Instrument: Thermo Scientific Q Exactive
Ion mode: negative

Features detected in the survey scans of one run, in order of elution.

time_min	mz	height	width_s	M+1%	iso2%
6.52	273.484	4.9e4	19	-	-
6.52	143.071	4.2e4	11	-	-
6.52	893.005	3.9e4	14	-	-
6.55	978.682	6.6e4	48	-	-
6.55	179.094	5.3e4	11	-	-
6.55	173.072	5.3e4	6	-	-
6.55	323.011	5.1e4	43	-	-
6.55	198.970	4.8e4	6	-	-
6.55	821.669	4.6e4	13	-	-
6.55	590.657	4.4e4	11	-	-
6.57	74.024	1.0e5	50	-	-
6.57	215.071	8.8e4	17	-	-
6.57	566.999	6.4e4	75	-	-
6.57	593.501	6.2e4	71	-	-
6.57	656.669	6.0e4	20	-	-
6.57	89.043	5.7e4	26	-	-
6.57	729.005	5.4e4	67	-	-
6.59	183.061	2.8e5	50	-	-
6.59	293.176	1.6e5	39	-	-
6.59	137.083	1.1e5	21	-	-
6.59	159.066	9.6e4	17	-	-
6.59	141.030	7.9e4	13	-	-
6.59	143.028	7.5e4	13	-	-
6.59	622.666	6.5e4	30	-	-
6.59	820.339	6.4e4	34	-	-
6.59	890.012	5.6e4	17	-	-
6.62	165.078	2.7e5	21	-	-
6.62	372.304	7.7e4	123	-	-
6.62	221.042	7.6e4	50	-	-
6.62	928.341	7.4e4	29	-	-
6.62	603.666	6.9e4	36	-	-
6.62	330.477	6.3e4	10	-	-
6.64	106.041	3.2e5	14	-	-
6.64	203.052	1.6e5	20	-	-
6.64	549.331	4.8e4	11	-	-
6.67	747.673	4.8e4	9	-	-
6.67	119.035	4.4e4	13	-	-
6.67	129.050	4.0e4	14	-	-
6.71	799.343	6.4e4	66	-	-
6.71	763.342	5.7e4	19	-	-
6.71	251.115	4.9e4	16	-	-
6.71	608.325	4.5e4	11	-	-
6.74	149.024	8.6e4	43	-	-
6.74	219.141	6.0e4	44	-	-
6.74	511.999	4.3e4	19	-	-
6.76	944.511	7.2e4	30	-	-
6.76	393.651	4.5e4	6	-	-
6.76	917.013	4.4e4	7	-	-
6.76	494.484	4.1e4	14	-	-
6.79	443.325	1.2e5	26	-	-
6.79	694.335	8.3e4	57	-	-
6.79	585.998	6.8e4	14	-	-
6.79	890.511	5.4e4	17	-	-
6.79	625.329	4.7e4	13	-	-
6.81	931.760	5.0e4	7	-	-
6.83	944.678	9.3e4	36	-	-
6.83	179.035	5.3e4	9	-	-
6.83	367.244	5.1e4	19	-	-
6.86	221.053	5.2e4	27	-	-
6.86	215.010	5.2e4	26	-	-
6.88	839.504	8.0e4	16	-	-
6.90	834.679	1.1e5	50	-	-
6.90	498.657	8.2e4	11	-	-
6.90	836.342	6.9e4	9	-	-
6.93	443.991	2.3e5	36	-	-
6.93	241.031	1.7e5	14	-	-
6.93	732.001	1.7e5	26	-	-
6.93	837.508	1.3e5	14	-	-
6.93	943.348	1.0e5	17	-	-
6.93	252.055	9.2e4	6	-	-
6.93	447.985	8.9e4	26	-	-
6.95	445.322	3.5e5	24	-	-
6.95	551.328	3.5e5	24	-	-
6.95	872.677	2.3e5	20	-	-
6.95	641.665	2.2e5	26	-	-
6.95	801.341	2.1e5	20	-	-
6.95	463.655	2.0e5	16	-	-
6.95	514.661	1.8e5	9	-	-
6.95	661.329	1.6e5	9	-	-
6.95	642.996	1.5e5	19	-	-
6.95	781.009	1.5e5	17	-	-
6.95	658.001	1.4e5	31	-	-
6.95	70.965	1.3e5	34	-	-
6.95	141.029	1.3e5	14	-	-
6.95	461.659	1.3e5	16	-	-
6.95	874.673	1.3e5	24	-	-
6.95	980.013	1.3e5	20	-	-
6.95	143.027	1.2e5	16	-	-
6.95	678.332	1.2e5	23	-	-
6.95	764.008	1.2e5	23	-	-
6.95	979.348	1.2e5	20	-	-
6.95	623.331	1.1e5	18	-	-
6.95	87.999	1.0e5	16	-	-
6.95	72.963	9.8e4	40	-	-
6.95	945.509	8.9e4	16	-	-
6.95	728.006	8.8e4	34	-	-
6.95	176.953	7.7e4	88	-	-
6.95	891.009	6.6e4	33	158	-
6.95	946.675	6.4e4	16	161	-
6.95	171.056	5.2e4	9	-	-
6.98	427.654	3.9e5	24	-	-
6.98	785.003	3.8e5	14	31	-
6.98	496.994	3.7e5	23	-	-
6.98	434.491	3.5e5	41	-	-
6.98	146.967	3.3e5	66	-	-
6.98	276.480	3.2e5	49	-	-
6.98	445.988	3.2e5	37	-	-
6.98	622.999	2.7e5	24	-	-
6.98	622.000	2.7e5	26	-	-
6.98	446.653	2.6e5	16	-	-
6.98	553.325	2.6e5	26	-	-
6.98	544.491	2.5e5	17	-	-
6.98	519.987	2.4e5	33	-	-
6.98	595.498	2.3e5	26	-	-
6.98	642.330	2.1e5	16	-	-
6.98	677.666	2.1e5	33	-	-
6.98	479.992	2.1e5	16	-	-
6.98	447.319	2.0e5	13	-	-
6.98	439.484	2.0e5	23	-	-
6.98	640.999	1.9e5	23	-	-
6.98	550.663	1.9e5	24	-	-
6.98	304.979	1.9e5	40	-	-
6.98	767.336	1.9e5	16	-	-
6.98	462.324	1.9e5	13	-	-
6.98	659.333	1.8e5	24	-	-
6.98	659.999	1.8e5	24	-	-
6.98	464.321	1.8e5	11	-	-
6.98	570.993	1.7e5	26	-	-
6.98	541.496	1.7e5	23	-	-
6.98	589.327	1.7e5	7	-	-
6.98	802.006	1.7e5	21	-	-
6.98	639.667	1.7e5	10	-	-
6.98	872.011	1.6e5	9	-	-
6.98	605.663	1.6e5	16	-	-
6.98	599.492	1.6e5	18	-	-
6.98	433.493	1.6e5	17	-	-
6.98	675.003	1.5e5	10	60	-
6.98	786.335	1.5e5	11	-	-
6.98	410.652	1.4e5	26	-	-
6.98	587.996	1.4e5	17	-	-
6.98	732.665	1.3e5	11	-	-
6.98	408.655	1.3e5	29	-	-
6.98	692.006	1.3e5	33	-	-
6.98	819.673	1.3e5	9	-	-
6.98	660.664	1.3e5	24	-	-
6.98	842.001	1.3e5	18	-	-
6.98	621.002	1.2e5	18	-	-
6.98	607.660	1.2e5	10	-	-
6.98	781.676	1.2e5	20	114	-
6.98	840.670	1.2e5	34	123	-
6.98	587.330	1.2e5	24	-	-
6.98	147.066	1.2e5	40	-	-
6.98	978.682	1.2e5	9	-	-
6.98	549.997	1.1e5	31	-	-
6.98	819.007	1.1e5	20	-	-
6.98	604.998	1.1e5	34	-	-
6.98	430.317	1.1e5	10	-	-
6.98	392.319	1.0e5	29	-	-
6.98	870.678	1.0e5	11	-	-
6.98	657.335	9.6e4	34	-	-
6.98	178.051	9.4e4	10	-	-
6.98	918.508	9.2e4	16	86	-
6.98	838.340	9.0e4	27	-	-
6.98	661.995	8.8e4	23	-	-
6.98	656.669	8.8e4	9	-	-
6.98	679.663	8.7e4	20	-	-
6.98	278.477	8.6e4	26	-	-
6.98	981.344	8.4e4	24	-	-
6.98	555.323	8.3e4	33	-	-
6.98	540.498	8.2e4	14	-	-
6.98	468.981	8.1e4	67	-	-
6.98	624.663	8.0e4	13	-	-
6.98	821.004	8.0e4	34	-	-
6.98	608.325	7.3e4	14	-	-
6.98	254.971	7.3e4	24	-	-
6.98	929.007	7.2e4	59	-	-
6.98	390.987	7.2e4	60	-	-
6.98	758.503	7.1e4	24	-	-
6.98	945.344	7.1e4	62	-	-
6.98	593.501	6.4e4	18	-	-
6.98	392.985	6.3e4	41	-	-
6.98	904.759	6.1e4	33	-	-
7.00	428.320	4.2e5	10	-	-
7.00	352.989	4.1e5	27	-	-
7.00	444.656	4.0e5	17	-	-
7.00	426.989	4.0e5	16	-	-
7.00	552.660	3.8e5	23	-	-
7.00	551.994	3.6e5	23	-	-
7.00	513.996	3.6e5	24	-	-
7.00	492.487	3.5e5	17	51	-
7.00	110.917	3.5e5	56	-	-
7.00	693.337	3.4e5	60	-	-
7.00	487.494	3.4e5	21	-	-
7.00	426.323	3.3e5	20	-	-
7.00	623.997	3.3e5	24	-	-
7.00	275.481	3.3e5	43	-	-
7.00	516.658	3.2e5	24	143	-
7.00	836.676	3.2e5	57	106	-
7.00	596.497	3.1e5	18	-	-
7.00	514.994	3.0e5	20	99	-
